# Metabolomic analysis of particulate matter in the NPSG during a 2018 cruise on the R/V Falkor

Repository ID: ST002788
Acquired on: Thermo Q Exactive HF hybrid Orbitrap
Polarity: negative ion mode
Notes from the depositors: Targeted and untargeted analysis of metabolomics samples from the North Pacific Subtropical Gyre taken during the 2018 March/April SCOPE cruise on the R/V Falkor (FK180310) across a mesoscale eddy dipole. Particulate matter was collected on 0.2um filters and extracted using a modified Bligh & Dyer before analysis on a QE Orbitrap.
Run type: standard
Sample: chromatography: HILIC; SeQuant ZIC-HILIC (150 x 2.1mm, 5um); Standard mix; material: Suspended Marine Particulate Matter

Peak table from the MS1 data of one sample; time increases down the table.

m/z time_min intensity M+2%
97.040 7.21 1.9e5 -
93.008 7.21 1.7e5 -
137.035 7.21 1.4e5 -
116.024 7.21 1.3e5 -
133.040 7.21 1.3e5 -
65.013 7.23 6.3e5 -
136.051 7.23 4.3e5 -
81.045 7.23 4.3e5 -
134.035 7.23 3.9e5 -
98.024 7.23 2.1e5 -
139.016 7.23 1.5e5 -
117.091 7.23 1.2e5 -
103.039 7.23 1.0e5 -
114.019 7.24 1.6e5 -
61.002 7.26 4.7e5 -
562.874 7.26 1.9e5 -
61.017 7.30 6.6e5 -
60.967 7.30 5.8e5 -
60.980 7.30 2.0e5 -
155.001 7.32 1.3e5 -
60.869 7.35 5.4e5 -
60.974 7.35 1.6e5 -
61.027 7.36 3.0e5 -
60.957 7.36 2.2e5 -
315.146 7.36 1.1e5 -
241.108 7.36 1.1e5 -
155.071 7.36 1.1e5 -
153.039 7.38 3.0e5 -
60.947 7.38 2.3e5 -
89.023 7.38 1.4e5 -
150.041 7.39 6.8e5 -
160.097 7.39 1.7e5 -
229.144 7.39 1.2e5 -
335.172 7.39 1.1e5 -
123.901 7.41 2.2e5 -
60.973 7.45 1.6e5 -
83.049 7.47 1.0e5 -
229.108 7.48 1.3e5 -
235.119 7.50 1.4e5 -
103.039 7.50 1.2e5 -
145.051 7.54 7.8e5 -
92.024 7.54 6.6e5 -
105.045 7.54 6.2e5 -
120.056 7.54 6.1e5 -
65.013 7.54 6.1e5 -
131.035 7.54 5.4e5 -
148.051 7.54 5.3e5 -
163.062 7.54 5.2e5 -
171.067 7.54 5.0e5 -
134.035 7.54 5.0e5 -
136.051 7.54 4.8e5 -
118.040 7.54 4.7e5 -
65.997 7.54 4.2e5 -
157.051 7.54 4.2e5 -
82.029 7.54 4.1e5 -
150.066 7.54 3.8e5 -
124.051 7.54 3.7e5 -
121.051 7.54 3.7e5 -
122.035 7.54 3.4e5 -
111.055 7.54 3.4e5 -
147.067 7.54 3.3e5 -
107.024 7.54 3.2e5 -
95.024 7.54 3.0e5 -
110.035 7.54 2.8e5 -
133.051 7.54 2.5e5 -
162.067 7.54 2.3e5 -
138.066 7.54 2.3e5 -
137.035 7.54 2.2e5 -
198.078 7.54 2.1e5 -
93.008 7.54 1.7e5 -
166.062 7.54 1.7e5 -
144.056 7.54 1.6e5 -
190.073 7.54 1.5e5 -
135.067 7.54 1.1e5 -
61.009 7.56 1.5e5 -
114.019 7.56 1.5e5 -
150.030 7.56 9.9e4 -
257.140 7.57 1.3e5 -
60.958 7.59 1.8e5 -
273.099 7.59 1.6e5 -
155.071 7.59 1.3e5 -
60.974 7.60 2.0e5 -
80.916 7.60 1.1e5 -
305.125 7.63 1.2e5 -
60.979 7.65 1.2e5 -
213.073 7.66 1.5e5 -
61.011 7.66 1.1e5 -
60.967 7.68 5.6e5 -
60.957 7.68 3.2e5 -
61.003 7.68 2.8e5 -
336.328 7.68 1.2e5 -
172.976 7.69 1.8e5 -
253.093 7.69 1.3e5 -
61.005 7.69 1.3e5 -
92.024 7.71 5.8e5 -
134.035 7.71 4.6e5 -
186.078 7.71 3.6e5 -
175.061 7.71 2.8e5 -
61.010 7.71 2.2e5 -
119.034 7.72 1.2e5 -
114.935 7.75 6.3e5 -
284.268 7.75 1.3e5 -
146.024 7.79 1.5e5 -
275.150 7.79 1.2e5 -
271.119 7.79 9.9e4 -
307.140 7.80 2.1e5 -
116.071 7.80 1.8e5 -
151.025 7.80 1.4e5 -
184.938 7.82 1.5e5 -
235.119 7.83 1.3e5 -
140.965 7.85 3.0e5 -
60.870 7.86 5.2e5 -
109.941 7.86 1.3e5 -
124.121 7.88 1.1e5 -
138.019 7.94 1.0e5 -
273.098 7.94 1.0e5 -
151.039 7.97 1.3e5 -
60.869 7.98 6.3e5 -
60.967 7.98 6.1e5 -
68.013 7.98 4.3e5 -
82.029 7.98 3.7e5 -
65.997 7.98 3.5e5 -
60.947 7.98 2.5e5 -
162.067 7.98 2.4e5 -
111.055 7.98 2.4e5 -
187.062 7.98 2.2e5 -
144.056 7.98 2.0e5 -
134.071 7.98 1.5e5 -
99.019 7.98 1.3e5 -
161.046 7.98 1.2e5 -
80.964 8.00 4.7e5 -
227.295 8.00 2.0e5 -
84.008 8.00 1.6e5 -
114.019 8.00 1.5e5 -
60.980 8.00 1.5e5 -
61.036 8.01 2.4e5 -
110.035 8.01 2.2e5 -
95.024 8.01 2.0e5 -
146.072 8.01 1.9e5 -
108.019 8.01 1.5e5 -
61.010 8.01 1.4e5 -
165.019 8.01 1.3e5 -
127.075 8.03 1.2e5 -
121.040 8.04 1.6e5 -
171.102 8.04 1.2e5 -
114.935 8.06 5.6e5 -
60.967 8.06 5.6e5 -
210.059 8.07 1.6e5 -
284.268 8.07 1.1e5 -
180.842 8.09 2.4e5 -
171.847 8.09 2.1e5 -
213.073 8.09 1.6e5 -
282.085 8.10 4.5e5 -
307.678 8.10 3.7e5 -
201.113 8.10 2.0e5 -
394.818 8.10 2.0e5 -
275.114 8.10 1.4e5 -
61.009 8.12 2.1e5 -
199.097 8.12 1.0e5 -
180.826 8.13 7.3e5 -
184.822 8.13 6.9e5 -
178.844 8.13 2.0e5 -
160.842 8.13 1.8e5 -
299.685 8.15 5.7e5 -
115.039 8.15 1.8e5 -
60.977 8.15 1.7e5 -
300.685 8.16 7.8e5 -
171.067 8.16 6.3e5 -
120.056 8.16 5.3e5 -
130.040 8.16 5.2e5 -
157.051 8.16 4.8e5 -
159.066 8.16 3.8e5 -
133.051 8.16 3.6e5 -
186.078 8.16 3.1e5 -
189.077 8.16 2.7e5 -
61.028 8.16 1.5e5 -
169.849 8.18 6.0e5 -
390.822 8.18 4.4e5 -
118.040 8.18 4.0e5 -
157.015 8.18 1.5e5 -
61.115 8.19 7.2e5 -
60.870 8.19 7.1e5 -
171.102 8.19 1.0e5 -
157.997 8.21 1.4e5 -
231.087 8.22 1.7e5 -
61.006 8.22 1.3e5 -
298.686 8.24 7.8e5 -
92.024 8.24 7.3e5 -
82.029 8.24 7.3e5 -
68.013 8.24 7.1e5 -
65.013 8.24 6.8e5 -
392.820 8.24 6.5e5 -
105.045 8.24 6.2e5 -
136.051 8.24 6.0e5 -
131.035 8.24 5.8e5 -
148.051 8.24 5.3e5 -
224.763 8.24 5.2e5 -
122.035 8.24 5.2e5 -
134.035 8.24 5.2e5 -
82.040 8.24 4.9e5 -
81.045 8.24 4.9e5 -
121.051 8.24 4.8e5 -
66.009 8.24 4.7e5 -
65.997 8.24 4.6e5 -
220.767 8.24 4.1e5 -
110.035 8.24 3.9e5 -
86.024 8.24 3.7e5 -
111.055 8.24 2.9e5 -
124.051 8.24 2.9e5 -
95.024 8.24 2.5e5 -
147.067 8.24 2.5e5 -
172.062 8.24 2.3e5 -
98.024 8.24 1.9e5 -
96.911 8.24 1.5e5 -
256.236 8.24 1.2e5 -
134.960 8.27 1.8e5 -
220.179 8.30 2.2e5 -
227.299 8.30 2.0e5 -
167.851 8.31 4.1e5 -
146.024 8.31 1.7e5 -
171.138 8.31 1.5e5 -
61.027 8.33 3.0e5 -
214.080 8.33 1.8e5 -
171.102 8.33 1.3e5 -
157.051 8.34 3.5e5 -
123.055 8.34 3.5e5 -
107.024 8.34 2.8e5 -
310.675 8.36 2.6e5 -
217.108 8.36 1.4e5 -
303.887 8.36 1.4e5 -
414.164 8.36 1.1e5 -
185.154 8.36 1.0e5 -
60.870 8.37 5.3e5 -
256.236 8.37 1.1e5 -
60.957 8.39 3.1e5 -
61.006 8.40 1.4e5 -
157.000 8.40 1.3e5 -
61.002 8.42 5.4e5 -
206.952 8.42 1.7e5 -
144.056 8.43 1.8e5 -
273.098 8.43 1.0e5 -
60.967 8.45 7.2e5 -
61.009 8.46 1.5e5 -
165.019 8.46 1.5e5 -
61.008 8.46 1.5e5 -
60.978 8.46 1.2e5 -
249.098 8.46 1.0e5 -
133.984 8.48 5.9e5 -
119.034 8.48 1.2e5 -
155.001 8.49 3.3e5 -
89.023 8.49 1.5e5 -
134.981 8.51 7.2e5 -
156.000 8.51 3.2e5 -
263.114 8.51 2.0e5 -
101.023 8.51 1.1e5 -
190.974 8.52 6.3e5 -
191.975 8.52 3.0e5 -
96.911 8.52 1.6e5 -
253.093 8.54 5.5e5 -
61.027 8.55 2.7e5 -
256.237 8.55 1.2e5 -
114.019 8.57 1.3e5 -
346.872 8.58 4.4e5 -
150.066 8.58 3.3e5 -
256.735 8.58 2.8e5 -
60.957 8.58 2.3e5 -
125.899 8.58 2.0e5 -
108.019 8.58 1.5e5 -
99.019 8.58 1.5e5 -
202.073 8.58 1.4e5 -
111.019 8.58 1.3e5 -
157.997 8.58 1.1e5 -
273.098 8.58 1.1e5 -
148.961 8.60 3.7e5 -
192.972 8.60 2.7e5 -
180.066 8.60 1.3e5 -
135.970 8.60 1.1e5 -
157.086 8.60 1.0e5 -
61.017 8.61 6.6e5 -
123.901 8.61 4.8e5 -
257.734 8.61 3.4e5 -
84.008 8.61 1.2e5 -
255.736 8.61 1.1e5 -
348.870 8.63 2.2e5 -
264.726 8.63 2.0e5 -
258.733 8.64 7.8e5 -
145.051 8.64 7.6e5 -
262.729 8.64 5.6e5 -
148.051 8.64 4.7e5 -
122.035 8.64 3.1e5 -
259.732 8.64 3.1e5 -
162.067 8.64 2.8e5 -
261.730 8.64 1.7e5 -
93.008 8.64 1.5e5 -
165.078 8.64 1.2e5 -
146.071 8.64 1.2e5 -
152.046 8.64 1.2e5 -
161.046 8.64 1.1e5 -
227.202 8.64 1.0e5 -
146.035 8.64 1.0e5 -
96.008 8.64 1.0e5 -
118.040 8.66 3.1e5 -
213.073 8.67 1.3e5 -
135.982 8.67 1.2e5 -
60.869 8.69 5.8e5 -
176.817 8.69 3.2e5 -
89.023 8.69 1.4e5 -
216.780 8.70 6.7e5 -
199.805 8.70 6.1e5 -
178.815 8.70 5.1e5 -
212.786 8.70 3.8e5 -
180.812 8.70 2.7e5 -
211.786 8.72 1.6e5 -
227.296 8.72 1.5e5 -
213.784 8.73 2.5e5 -
220.776 8.73 1.4e5 -
218.778 8.75 3.8e5 -
215.781 8.75 1.9e5 -
61.009 8.75 1.8e5 -
114.935 8.77 3.9e5 -
171.102 8.77 1.1e5 -
61.002 8.78 4.9e5 -
60.983 8.80 7.4e5 -
66.009 8.80 1.7e5 -
125.035 8.80 1.6e5 -
65.013 8.81 4.6e5 -
157.051 8.81 3.0e5 -
138.066 8.81 2.2e5 -
65.997 8.81 2.1e5 -
111.055 8.81 2.1e5 -
147.067 8.81 2.0e5 -
124.051 8.81 1.7e5 -
137.035 8.81 1.3e5 -
96.008 8.81 1.2e5 -
99.019 8.81 1.2e5 -
61.010 8.83 1.1e5 -
61.027 8.84 2.0e5 -
136.862 8.86 3.8e5 -
134.894 8.86 3.4e5 -
208.941 8.86 1.6e5 -
151.950 8.86 1.6e5 -
307.140 8.86 1.5e5 -
210.938 8.86 1.2e5 -
138.874 8.86 1.0e5 -
171.831 8.87 2.8e5 -
60.947 8.87 1.6e5 -
214.081 8.87 1.2e5 -
158.008 8.87 1.1e5 -
169.833 8.89 4.8e5 -
148.051 8.89 2.7e5 -
198.078 8.89 1.3e5 -
157.015 8.89 1.3e5 -
136.877 8.89 1.1e5 -
60.870 8.90 3.7e5 -
107.043 8.90 2.4e5 -
227.295 8.90 1.2e5 -
113.060 8.90 1.1e5 -
257.939 8.90 9.9e4 -
167.836 8.93 4.5e5 -
176.825 8.93 1.1e5 -
111.019 8.93 1.1e5 -
61.017 8.96 6.0e5 -
213.073 8.96 1.1e5 -
164.839 8.98 2.3e5 -
174.839 8.99 5.6e5 -
60.983 8.99 5.1e5 -
228.904 8.99 1.6e5 -
166.927 8.99 1.3e5 -
166.835 8.99 1.0e5 -
60.957 9.01 1.2e5 -
60.967 9.02 4.2e5 -
136.891 9.02 1.2e5 -
172.841 9.04 3.5e5 -
176.836 9.05 3.4e5 -
175.839 9.07 1.0e5 -
91.029 9.10 4.0e5 -
92.024 9.10 3.6e5 -
120.056 9.10 2.5e5 -
172.910 9.13 1.8e5 -
159.905 9.13 1.4e5 -
169.917 9.16 1.5e5 -
95.957 9.16 1.4e5 -
190.877 9.17 4.1e5 -
212.862 9.17 3.2e5 -
186.891 9.17 1.1e5 -
324.727 9.19 2.4e5 -
82.029 9.19 1.8e5 -
61.027 9.19 1.2e5 -
60.947 9.19 1.0e5 -
92.927 9.20 7.5e5 -
92.024 9.20 3.2e5 -
229.807 9.20 2.4e5 -
122.035 9.20 2.3e5 -
65.013 9.20 2.3e5 -
319.736 9.20 2.0e5 -
68.013 9.20 1.9e5 -
65.997 9.20 1.9e5 -
124.051 9.20 1.4e5 -
108.019 9.20 1.3e5 -
93.008 9.20 1.2e5 -
